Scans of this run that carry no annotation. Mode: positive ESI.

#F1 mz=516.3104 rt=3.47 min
peak 87.0416 0.10
peak 89.0592 0.37
peak 90.0662 0.06
peak 133.0863 1.00
peak 134.0862 0.11
peak 155.1044 0.10
peak 175.1482 0.08
peak 177.1118 0.76
peak 178.1172 0.15
peak 206.1427 0.06
peak 211.0993 0.05
peak 211.1643 0.14
peak 219.1217 0.06
peak 221.1391 0.08
peak 239.1468 0.06
peak 243.1506 0.07
peak 265.1680 0.17
peak 283.1713 0.07
peak 305.1626 0.07
peak 309.1866 0.08
peak 327.2047 0.07
peak 499.2425 0.07

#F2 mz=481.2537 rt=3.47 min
peak 120.0870 0.68
peak 121.0415 0.68
peak 147.0778 0.56
peak 156.0769 0.69
peak 213.1140 0.54
peak 229.1477 0.58
peak 233.1631 0.52
peak 245.1351 0.67
peak 251.1298 1.00
peak 274.1411 0.52
peak 289.1742 0.96
peak 301.0984 0.68
peak 311.2216 0.58
peak 321.1494 0.55
peak 353.1996 0.58
peak 364.1205 0.60
peak 375.1874 0.52
peak 418.2767 0.58
peak 439.1461 0.53
peak 461.2378 0.89
peak 463.2397 0.73
peak 479.2595 0.73

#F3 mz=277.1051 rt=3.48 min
peak 104.0674 0.17
peak 109.1043 0.19
peak 110.0730 0.15
peak 116.0838 0.13
peak 123.0817 0.14
peak 147.0735 0.15
peak 159.1246 0.10
peak 166.1303 0.13
peak 169.0950 0.12
peak 181.0938 0.23
peak 186.1852 0.18
peak 190.0810 0.15
peak 231.0884 0.14
peak 231.2085 0.10
peak 233.1307 0.15
peak 241.1458 0.20
peak 241.1852 0.12
peak 258.1312 0.11
peak 260.2242 0.11
peak 261.1187 0.20
peak 275.2081 0.11
peak 277.1070 1.00

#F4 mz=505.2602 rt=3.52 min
peak 111.0463 0.10
peak 133.0314 0.07
peak 165.0861 0.07
peak 166.0979 0.08
peak 167.1091 0.13
peak 168.0883 0.07
peak 181.0571 0.15
peak 183.1059 0.12
peak 241.1652 0.07
peak 250.0646 0.09
peak 251.0689 0.08
peak 300.1801 0.07
peak 305.1451 0.07
peak 315.1419 0.07
peak 343.1039 0.07
peak 350.0320 0.08
peak 442.1296 0.07
peak 468.2583 0.07
peak 469.2412 0.10
peak 487.1849 0.08
peak 503.2525 0.12
peak 505.2618 1.00

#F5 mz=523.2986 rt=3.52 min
peak 103.0353 0.45
peak 120.0673 0.62
peak 130.0905 0.36
peak 162.0725 1.00
peak 166.0558 0.38
peak 167.0715 0.62
peak 169.1139 0.38
peak 177.1088 0.42
peak 189.0894 0.54
peak 191.0713 0.44
peak 199.1246 0.70
peak 200.0992 0.37
peak 209.0700 0.36
peak 246.1110 0.40
peak 266.1400 0.55
peak 291.1535 0.39
peak 356.0411 0.38
peak 377.1007 0.42
peak 430.3092 0.37
peak 505.2203 0.53
peak 521.2755 0.76
peak 521.3195 0.54

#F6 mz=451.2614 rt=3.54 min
peak 133.0818 0.07
peak 161.0972 0.07
peak 171.1150 0.06
peak 175.1170 0.06
peak 185.1140 0.07
peak 200.1049 0.07
peak 201.9453 0.06
peak 207.1353 0.07
peak 244.1812 0.11
peak 271.0996 0.07
peak 281.1313 0.06
peak 291.2105 0.08
peak 322.1521 0.06
peak 335.1790 0.07
peak 362.1744 0.07
peak 393.2168 0.07
peak 430.2643 0.08
peak 433.2602 0.22
peak 434.2548 0.08
peak 449.2126 0.12
peak 449.2496 0.17
peak 451.2630 1.00

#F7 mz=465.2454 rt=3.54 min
peak 99.0425 0.36
peak 104.0701 0.82
peak 133.0855 0.40
peak 159.0785 0.37
peak 165.0559 0.31
peak 167.0646 0.38
peak 169.0510 0.36
peak 183.0693 0.40
peak 245.1565 0.40
peak 251.1261 0.40
peak 281.1337 0.48
peak 335.1777 0.33
peak 409.2217 0.41
peak 427.2801 0.43
peak 429.2503 0.39
peak 447.2462 0.70
peak 448.2772 0.40
peak 449.2014 0.81
peak 458.2169 0.32
peak 462.2384 0.48
peak 463.1979 0.96
peak 463.2643 1.00

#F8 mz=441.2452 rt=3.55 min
peak 95.0493 0.49
peak 133.0837 1.00
peak 153.0456 0.51
peak 156.1080 0.69
peak 167.1085 0.78
peak 183.1351 0.63
peak 184.0696 0.67
peak 186.1154 0.60
peak 187.1338 0.64
peak 193.0986 0.87
peak 223.1305 0.81
peak 253.1340 0.49
peak 253.1597 0.55
peak 255.1146 0.52
peak 268.1015 0.60
peak 283.1726 0.49
peak 386.0678 0.55
peak 405.2499 0.54
peak 421.1588 0.63
peak 423.2365 0.67
peak 438.2441 0.50
peak 439.2310 0.90

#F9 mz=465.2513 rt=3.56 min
peak 131.0820 0.09
peak 153.0943 0.12
peak 165.0857 0.13
peak 193.1220 0.12
peak 197.1134 0.13
peak 207.0872 0.11
peak 217.0797 0.09
peak 237.1438 0.12
peak 251.1352 0.10
peak 261.0983 0.09
peak 265.1414 0.17
peak 277.1398 0.19
peak 307.1919 0.10
peak 310.1770 0.14
peak 323.1789 0.09
peak 387.1140 0.10
peak 405.2030 0.14
peak 411.0997 0.09
peak 421.2132 0.13
peak 463.1895 0.13
peak 463.2477 0.23
peak 465.2534 1.00

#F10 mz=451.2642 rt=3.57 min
peak 95.0470 0.04
peak 117.0880 0.04
peak 123.1120 0.05
peak 130.0459 0.05
peak 132.0990 0.04
peak 147.0466 0.04
peak 151.0387 0.04
peak 156.0799 0.06
peak 171.1052 0.05
peak 175.1396 0.04
peak 241.1242 0.05
peak 252.1141 0.04
peak 256.1900 0.04
peak 303.0859 0.05
peak 335.1161 0.05
peak 361.1943 0.05
peak 396.2174 0.05
peak 405.1881 0.05
peak 434.2820 0.04
peak 449.1707 0.05
peak 449.2406 0.13
peak 451.2621 1.00

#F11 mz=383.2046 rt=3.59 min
peak 87.0453 0.26
peak 109.0640 0.21
peak 167.0761 0.32
peak 183.0945 0.21
peak 185.1206 0.19
peak 205.1268 0.17
peak 215.1290 1.00
peak 224.1312 0.22
peak 261.1918 0.18
peak 265.1418 0.19
peak 267.0643 0.19
peak 269.1058 0.22
peak 281.1338 0.24
peak 308.2174 0.19
peak 335.1545 0.19
peak 348.2172 0.35
peak 365.2142 0.34
peak 367.1607 0.20
peak 381.1563 0.26
peak 381.1846 0.59
peak 381.2211 0.59
peak 383.2028 0.64

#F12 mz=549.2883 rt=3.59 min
peak 153.0558 0.10
peak 167.0690 0.17
peak 181.0538 0.10
peak 187.0763 0.07
peak 203.1444 0.07
peak 209.0818 0.21
peak 216.0745 0.10
peak 243.1671 0.06
peak 251.1047 0.12
peak 283.1622 0.07
peak 289.0870 0.06
peak 321.1363 0.07
peak 339.1204 0.16
peak 347.1685 0.09
peak 350.1858 0.07
peak 371.1562 0.08
peak 403.1859 0.07
peak 531.2150 0.07
peak 533.3593 0.07
peak 547.2498 0.08
peak 547.2733 0.07
peak 549.2892 1.00

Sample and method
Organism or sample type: Homo sapiens
Mass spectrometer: maXis
Preparation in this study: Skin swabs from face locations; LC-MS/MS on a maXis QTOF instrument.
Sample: treatment: Colgate facial cleanser; material: facial skin swab; time: day 1, 8 hours after first use
Dataset: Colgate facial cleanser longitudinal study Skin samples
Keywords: Facial cleanser, skin, temporal
MassIVE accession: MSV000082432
